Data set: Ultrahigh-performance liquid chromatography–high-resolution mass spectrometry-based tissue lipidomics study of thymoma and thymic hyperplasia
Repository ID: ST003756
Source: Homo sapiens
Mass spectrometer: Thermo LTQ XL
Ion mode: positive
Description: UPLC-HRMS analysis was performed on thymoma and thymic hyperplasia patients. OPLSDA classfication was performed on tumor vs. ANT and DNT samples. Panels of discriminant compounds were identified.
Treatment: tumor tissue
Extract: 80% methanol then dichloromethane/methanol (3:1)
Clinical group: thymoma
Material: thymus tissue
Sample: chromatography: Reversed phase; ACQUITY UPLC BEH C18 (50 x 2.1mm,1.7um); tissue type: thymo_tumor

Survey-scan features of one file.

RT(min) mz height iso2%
8.81 762.526 1.4e4 -
8.81 837.546 1.3e4 -
8.81 786.152 1.3e4 -
8.83 786.859 2.5e4 -
8.83 786.971 1.7e4 -
8.84 760.643 6.9e4 -
8.84 760.504 3.1e4 -
8.84 734.549 3.0e4 -
8.84 786.385 2.5e4 -
8.84 757.558 1.9e4 -
8.84 756.555 1.9e4 -
8.85 787.665 6.6e4 -
8.85 760.524 6.3e4 -
8.85 786.515 5.5e4 -
8.85 813.546 4.1e4 -
8.85 786.399 3.5e4 -
8.85 787.726 2.9e4 -
8.85 788.560 2.6e4 -
8.85 787.487 2.2e4 -
8.85 811.680 2.2e4 -
8.85 786.318 2.0e4 -
8.85 787.431 1.8e4 -
8.85 786.961 1.7e4 -
8.85 760.766 1.7e4 -
8.85 751.597 1.6e4 -
8.85 812.670 1.5e4 -
8.85 524.861 1.1e4 -
8.87 786.343 2.3e4 -
8.87 787.846 1.8e4 -
8.87 787.762 1.7e4 -
8.87 787.856 1.6e4 -
8.87 810.712 1.6e4 -
8.87 810.443 1.4e4 -
8.87 705.593 1.1e4 -
8.88 658.540 6.8e4 -
8.88 811.573 6.0e4 -
8.88 788.633 4.9e4 -
8.88 788.575 4.3e4 -
8.88 812.646 4.3e4 -
8.88 812.655 3.6e4 -
